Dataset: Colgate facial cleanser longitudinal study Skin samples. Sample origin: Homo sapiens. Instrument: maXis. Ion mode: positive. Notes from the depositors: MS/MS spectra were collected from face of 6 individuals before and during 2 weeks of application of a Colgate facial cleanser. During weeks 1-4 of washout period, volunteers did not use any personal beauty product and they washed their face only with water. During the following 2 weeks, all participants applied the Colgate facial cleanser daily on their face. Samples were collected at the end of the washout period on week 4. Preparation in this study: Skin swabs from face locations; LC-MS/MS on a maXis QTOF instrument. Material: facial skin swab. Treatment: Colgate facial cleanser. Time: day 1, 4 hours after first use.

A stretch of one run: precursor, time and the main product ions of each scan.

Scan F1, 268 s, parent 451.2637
strong (>30%): 449.253 451.267
medium (5-30%): 155.101 171.088 251.121 251.161 392.225 415.245 435.307 449.188

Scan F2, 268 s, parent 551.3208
strong (>30%): 251.125 335.188 549.297 549.382 551.326
medium (5-30%): 290.214 333.172 434.218 477.261 531.307

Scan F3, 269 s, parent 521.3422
strong (>30%): 519.301 519.326 521.346
medium (5-30%): 107.087 125.094 205.083 209.112 247.136 379.180 503.332

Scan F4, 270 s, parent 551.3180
strong (>30%): 549.300 549.357 551.318
medium (5-30%): 109.067 184.074 201.158 211.174 234.117 253.119 335.181

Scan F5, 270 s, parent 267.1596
strong (>30%): 109.064 125.098 191.108 192.153 208.111 221.115 223.133 248.184 249.146 265.148

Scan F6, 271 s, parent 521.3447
strong (>30%): 519.322 521.345
medium (5-30%): 125.096 183.102 189.116 207.138 227.130 281.143 403.204 501.321

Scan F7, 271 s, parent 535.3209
strong (>30%): 533.309 535.317
medium (5-30%): 109.063 227.128 240.129 251.167 267.161 307.194 435.230 532.303

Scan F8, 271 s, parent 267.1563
strong (>30%): 265.137 267.152
medium (5-30%): 85.064 95.082 127.072 150.138 175.155 193.050 232.143 249.149

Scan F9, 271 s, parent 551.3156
strong (>30%): 549.305 549.371 551.316
medium (5-30%): 165.088 237.105 249.108 323.171 333.167 335.187 531.278

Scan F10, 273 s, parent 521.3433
strong (>30%): 519.326 521.344
medium (5-30%): 125.093 203.147 207.062 223.169 251.121 280.155 462.297 501.313

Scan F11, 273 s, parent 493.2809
strong (>30%): 99.044 491.264 491.298 493.278
medium (5-30%): 178.132 208.103 215.190 251.132 294.181 420.246

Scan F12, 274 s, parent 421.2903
strong (>30%): 421.289
medium (5-30%): 193.114 207.094 240.238 297.169 403.285 419.203 419.239 419.279
weak (<5%): 152.060

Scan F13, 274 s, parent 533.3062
strong (>30%): 531.281 533.306
medium (5-30%): 141.051 219.134 309.170 319.176 341.196 416.209 517.315 531.327

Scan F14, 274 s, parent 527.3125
strong (>30%): 119.088 127.074 181.085 234.159 237.101 291.164 468.264 507.306 525.265 527.320

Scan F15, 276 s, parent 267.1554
strong (>30%): 85.064 135.082 172.092 251.160 267.152
medium (5-30%): 190.126 191.136 248.239 256.135 259.147

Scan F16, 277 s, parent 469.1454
strong (>30%): 469.148
medium (5-30%): 183.104 188.073 193.116 240.232 297.131 333.217 359.030 467.263 467.313

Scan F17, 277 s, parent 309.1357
strong (>30%): 309.131
medium (5-30%): 109.105 123.078 127.062 139.077 155.105 187.075 238.061 290.188 307.216

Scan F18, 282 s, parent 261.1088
strong (>30%): 261.112
medium (5-30%): 200.994 203.138 231.098 251.113 259.104

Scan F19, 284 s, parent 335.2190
strong (>30%): 335.217
weak (<5%): 123.080 139.076 176.079 208.958 227.126 291.100 294.177 317.212 333.159

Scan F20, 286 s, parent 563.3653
strong (>30%): 561.342 563.362
medium (5-30%): 98.109 99.043 185.120 281.173 341.207 371.157 397.224 419.251

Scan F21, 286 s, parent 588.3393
strong (>30%): 99.047 109.057 171.114 214.118 223.096 227.126 267.159 325.150 400.223 588.346

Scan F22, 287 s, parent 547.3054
strong (>30%): 167.104 227.124 245.133 341.195 387.201 511.321 529.313 531.301 545.275 545.341

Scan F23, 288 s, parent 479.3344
strong (>30%): 165.131 193.126 197.134 207.134 319.188 365.246 443.312 461.328 477.287 477.311

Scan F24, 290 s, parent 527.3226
strong (>30%): 125.097 139.115 143.108 175.146 203.136 209.166 223.134 233.075 291.171 509.303

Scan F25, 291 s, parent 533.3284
strong (>30%): 193.090 218.145 227.124 373.222 387.235 388.238 393.226 515.322 531.288 531.314

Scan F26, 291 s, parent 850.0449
strong (>30%): 272.258 807.997 809.005 850.051
medium (5-30%): 121.100 209.080 273.258 471.962 543.948 810.063

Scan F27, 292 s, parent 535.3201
strong (>30%): 533.309 535.322
medium (5-30%): 145.107 165.088 184.073 219.139 227.125 291.195 533.229 533.343

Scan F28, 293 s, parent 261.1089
strong (>30%): 169.098 173.134 225.098 245.215

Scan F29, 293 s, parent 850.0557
strong (>30%): 675.972 808.000 850.046
medium (5-30%): 95.077 141.086 307.159 490.277 655.971 808.984 847.498

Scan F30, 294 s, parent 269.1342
strong (>30%): 269.132
medium (5-30%): 103.035 104.069 117.091 185.155 197.095 210.182 211.201 247.221 267.156

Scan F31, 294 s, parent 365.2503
strong (>30%): 171.136
medium (5-30%): 103.038 172.139 235.104 273.186 306.179 307.223 327.257 348.247 363.251

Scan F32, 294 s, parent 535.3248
strong (>30%): 533.308 535.320
medium (5-30%): 143.108 184.069 207.102 209.156 264.174 279.163 433.263 533.384

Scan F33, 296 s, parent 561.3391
strong (>30%): 559.326 561.336
medium (5-30%): 159.113 227.120 245.136 277.135 503.298 525.310 543.330 545.323

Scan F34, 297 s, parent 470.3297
strong (>30%): 171.135
medium (5-30%): 172.139 453.302 470.330
weak (<5%): 99.042 183.133 205.161 277.177 285.182 451.276

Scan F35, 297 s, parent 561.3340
strong (>30%): 227.128 245.138 355.218 369.222 373.222 387.238 525.306 543.311 561.335
medium (5-30%): 213.112

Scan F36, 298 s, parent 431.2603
strong (>30%): 431.259
medium (5-30%): 209.116 233.155 245.123 280.173 291.179 315.128 378.267 384.114 395.309

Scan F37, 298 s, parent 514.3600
strong (>30%): 171.136 514.360
medium (5-30%): 172.142 497.333 498.336
weak (<5%): 133.088 195.116 245.147 303.216 499.338

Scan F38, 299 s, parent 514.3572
strong (>30%): 171.137 514.359
medium (5-30%): 172.140 497.333 498.335
weak (<5%): 86.030 109.104 173.128 298.116 303.220

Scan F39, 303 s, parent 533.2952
strong (>30%): 533.298
medium (5-30%): 141.059 147.117 233.164 245.143 344.212 419.240 475.288 531.248 531.294

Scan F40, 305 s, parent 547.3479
strong (>30%): 165.087 171.095 223.164 233.115 234.084 293.214 369.247 371.236 509.316 545.352

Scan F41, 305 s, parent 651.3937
strong (>30%): 649.382 651.385
medium (5-30%): 89.059 175.148 233.124 273.140 305.183 337.101 365.133 505.267

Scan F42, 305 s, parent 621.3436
strong (>30%): 619.385 621.340
medium (5-30%): 193.154 233.154 283.135 414.217 416.239 445.256 587.275 618.352

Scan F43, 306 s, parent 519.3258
strong (>30%): 517.310 519.329
medium (5-30%): 111.080 115.070 161.095 169.081 177.090 228.130 304.286 380.249

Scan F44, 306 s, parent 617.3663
strong (>30%): 227.129 304.283 335.218 447.241 615.351 617.360
medium (5-30%): 161.098 277.184 583.318 597.306

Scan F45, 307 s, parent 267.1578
strong (>30%): 267.156
medium (5-30%): 121.095 159.123 232.152 249.137 251.184 251.205 265.221
weak (<5%): 206.957 249.189

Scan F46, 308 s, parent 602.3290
strong (>30%): 109.099 133.099 189.122 227.123 261.101 317.212 335.212 583.305 585.318 599.318

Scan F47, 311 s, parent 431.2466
strong (>30%): 111.081 119.085 120.088 135.079 148.126 281.136 333.252 429.259 431.248
medium (5-30%): 416.210

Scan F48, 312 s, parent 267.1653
strong (>30%): 98.984
medium (5-30%): 121.065 121.085 123.115 126.098 197.119 207.178 227.205 249.183 251.199

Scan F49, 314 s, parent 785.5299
strong (>30%): 268.262 371.327
medium (5-30%): 269.265 372.329
weak (<5%): 270.267 373.338

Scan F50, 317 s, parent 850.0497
strong (>30%): 807.999
medium (5-30%): 563.971 655.972 675.976 809.006 850.048
weak (<5%): 371.326 576.029 589.351 695.984

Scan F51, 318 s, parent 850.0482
strong (>30%): 807.995
medium (5-30%): 299.158 675.986 809.007 850.040
weak (<5%): 175.991 248.915 339.942 563.960 655.956

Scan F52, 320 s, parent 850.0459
strong (>30%): 807.999 850.048
medium (5-30%): 105.069 299.162 431.939 543.964 563.961 675.990 809.000
weak (<5%): 181.126

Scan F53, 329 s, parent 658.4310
strong (>30%): 308.295 337.103 344.316
medium (5-30%): 171.136 189.126 278.278 326.304 327.300 338.111 345.316

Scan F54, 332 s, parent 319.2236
strong (>30%): 319.223
medium (5-30%): 95.085 105.075 161.135 207.103 277.183 278.183 281.251 295.196 317.208

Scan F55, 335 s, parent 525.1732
strong (>30%): 525.172
weak (<5%): 95.086 97.065 107.082 184.072 226.998 233.186 489.323 522.317 522.341

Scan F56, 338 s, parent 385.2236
strong (>30%): 305.268 385.219
medium (5-30%): 133.083 151.095 306.270
weak (<5%): 89.059 111.042 199.204 243.235 383.255

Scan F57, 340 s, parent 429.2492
strong (>30%): 349.296 429.245
medium (5-30%): 177.113 195.122 199.168 275.114 350.296
weak (<5%): 133.087 178.114 351.311

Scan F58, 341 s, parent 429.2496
strong (>30%): 349.293 429.246
medium (5-30%): 89.057 133.083 195.121 199.167 350.299
weak (<5%): 196.123 275.112 371.239

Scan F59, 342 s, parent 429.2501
strong (>30%): 349.293
medium (5-30%): 195.121 350.296 429.244
weak (<5%): 89.059 177.114 203.142 275.110 367.140 427.269

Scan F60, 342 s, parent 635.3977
strong (>30%): 635.396
medium (5-30%): 217.153 251.160 313.230 337.208 367.243 369.297 401.252 620.368 633.343

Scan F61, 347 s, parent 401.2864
strong (>30%): 296.294 401.284
medium (5-30%): 297.296 399.358
weak (<5%): 93.067 173.093 282.281 298.308 377.137 399.244

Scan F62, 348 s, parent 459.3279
strong (>30%): 459.329
medium (5-30%): 95.085 111.121 191.103 227.198 229.001 249.148 273.152 326.310 457.283

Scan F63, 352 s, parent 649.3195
strong (>30%): 649.320
medium (5-30%): 529.370 569.427
weak (<5%): 297.241 530.378 548.382 570.433 647.346 647.400 647.440

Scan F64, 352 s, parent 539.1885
strong (>30%): 539.186
medium (5-30%): 83.049 111.080 115.077 127.111 149.104 323.124 347.090 519.762 537.305

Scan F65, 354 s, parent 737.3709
strong (>30%): 737.373
medium (5-30%): 617.422
weak (<5%): 341.258 443.202 618.421 637.440 657.475 658.481 734.448 735.437

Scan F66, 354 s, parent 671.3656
strong (>30%): 591.405
medium (5-30%): 206.104 399.175 485.321 555.334 592.410 655.418 656.420 669.357 669.421

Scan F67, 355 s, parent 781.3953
strong (>30%): 781.400
medium (5-30%): 167.106 375.208 487.227 661.447 662.452 680.465 701.500 778.482 779.472

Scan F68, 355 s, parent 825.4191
strong (>30%): 825.431
medium (5-30%): 107.083 175.105 193.128 639.416 705.467 724.489 726.518 745.515 746.541

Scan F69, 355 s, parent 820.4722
strong (>30%): 341.263 422.232 723.489 724.484 817.480 818.510
medium (5-30%): 171.097 225.141 247.130 421.216

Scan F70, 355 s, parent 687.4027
strong (>30%): 133.084 153.092 227.159 264.181 341.262 406.187 443.205 471.248 685.386 687.408

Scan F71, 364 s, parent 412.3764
strong (>30%): 255.229 312.289 412.373
medium (5-30%): 99.079 256.227 272.217 310.315 327.306 330.247 393.315

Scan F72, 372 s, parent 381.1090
strong (>30%): 381.105
medium (5-30%): 93.071 128.082 156.075 191.048 232.168 251.155 273.130 322.321 361.273

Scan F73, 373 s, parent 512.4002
strong (>30%): 133.083 312.291 512.393
medium (5-30%): 143.105 184.074 209.119 223.170 241.117 245.134 255.230

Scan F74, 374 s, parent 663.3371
strong (>30%): 663.336
medium (5-30%): 133.086 184.073 365.134 366.135 543.381 583.442 661.422
weak (<5%): 347.219 660.397

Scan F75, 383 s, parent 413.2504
strong (>30%): 333.296 413.250
medium (5-30%): 99.079 127.112 132.066 161.135 287.124 297.238 395.279 411.095

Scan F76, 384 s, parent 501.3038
strong (>30%): 501.303
medium (5-30%): 86.096 125.096 159.116 233.153 235.166 237.165 309.202 499.316 499.378

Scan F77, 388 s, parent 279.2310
strong (>30%): 95.084 279.234
medium (5-30%): 95.048 105.068 153.121 193.104 201.158 233.228 238.185 239.168

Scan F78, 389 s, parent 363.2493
strong (>30%): 363.247
medium (5-30%): 151.076 167.111 195.120 239.125 249.148 321.231 344.219 361.242 361.261

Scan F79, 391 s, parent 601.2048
strong (>30%): 601.206
medium (5-30%): 233.078 381.097 479.165 599.380
weak (<5%): 133.088 177.128 382.094 386.273 598.455

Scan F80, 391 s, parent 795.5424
strong (>30%): 795.543
weak (<5%): 95.089 184.073 249.141 271.159 333.205 351.215 415.147 779.533 793.445

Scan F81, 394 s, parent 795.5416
strong (>30%): 795.544
weak (<5%): 165.167 177.110 184.074 469.337 499.325 517.289 792.458 792.605 793.491

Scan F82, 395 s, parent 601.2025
strong (>30%): 601.201
medium (5-30%): 233.077 381.094 479.163 598.460 599.364 599.461
weak (<5%): 113.058 133.082 261.108

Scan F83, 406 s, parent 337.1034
strong (>30%): 337.100
medium (5-30%): 97.098 206.150 209.192 217.095 285.183 291.266 319.229 321.236 335.184

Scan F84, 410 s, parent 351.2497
strong (>30%): 351.251
medium (5-30%): 113.136 184.077 215.106 313.248 334.290 349.267
weak (<5%): 252.199 285.270 333.315

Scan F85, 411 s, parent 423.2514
strong (>30%): 180.991 237.049 239.145 311.129 421.349 423.254
medium (5-30%): 89.060 177.106 253.163 293.116

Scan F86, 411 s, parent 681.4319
strong (>30%): 681.433
medium (5-30%): 184.072 187.145 196.133 493.331 665.467 678.477 679.377 679.416 679.465

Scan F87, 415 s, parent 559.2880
strong (>30%): 559.287
medium (5-30%): 439.334
weak (<5%): 127.075 149.095 265.099 283.173 391.281 479.331 479.397 556.392

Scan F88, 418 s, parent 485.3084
strong (>30%): 485.307
medium (5-30%): 263.045 275.108 319.108 375.171 431.233
weak (<5%): 211.132 376.173 423.327 469.327

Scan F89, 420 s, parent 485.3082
strong (>30%): 485.308
medium (5-30%): 263.044 275.112 319.106 375.171 431.237
weak (<5%): 283.174 428.312 467.353 469.328

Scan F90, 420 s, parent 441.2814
strong (>30%): 441.282
weak (<5%): 127.072 151.114 231.081 277.207 313.261 421.362 422.351 423.363 425.341

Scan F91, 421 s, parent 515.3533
strong (>30%): 515.355
medium (5-30%): 435.366 513.356
weak (<5%): 195.102 197.126 209.114 287.152 313.274 436.376 479.386

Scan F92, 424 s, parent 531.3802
strong (>30%): 529.347 531.375
medium (5-30%): 77.037 93.071 113.090 201.176 227.132 233.110 233.223 471.340

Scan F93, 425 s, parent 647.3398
strong (>30%): 647.342
medium (5-30%): 567.445
weak (<5%): 309.197 420.262 473.277 527.391 568.456 629.449 644.442 645.408

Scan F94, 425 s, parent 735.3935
strong (>30%): 735.390
medium (5-30%): 615.441 616.442 655.506
weak (<5%): 184.074 217.202 339.292 634.450 732.477 733.430

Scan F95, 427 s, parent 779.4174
strong (>30%): 779.421
medium (5-30%): 659.472 777.489
weak (<5%): 133.084 660.477 678.482 679.463 693.990 699.527 734.505

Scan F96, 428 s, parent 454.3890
strong (>30%): 454.384
medium (5-30%): 115.074 143.070 215.100 283.180 294.297 317.215 352.352 437.332 452.254

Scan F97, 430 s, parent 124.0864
strong (>30%): 124.086
medium (5-30%): 95.085

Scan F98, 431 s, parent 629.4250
strong (>30%): 629.422
medium (5-30%): 189.121 333.166 420.330 423.329 449.326 613.438 613.479 626.425 626.473

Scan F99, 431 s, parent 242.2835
strong (>30%): 242.288
medium (5-30%): 109.101 151.143 189.122 205.192

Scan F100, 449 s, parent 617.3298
strong (>30%): 617.328
medium (5-30%): 317.174 497.379 537.435 538.436 615.419
weak (<5%): 133.088 239.085 319.188 539.442
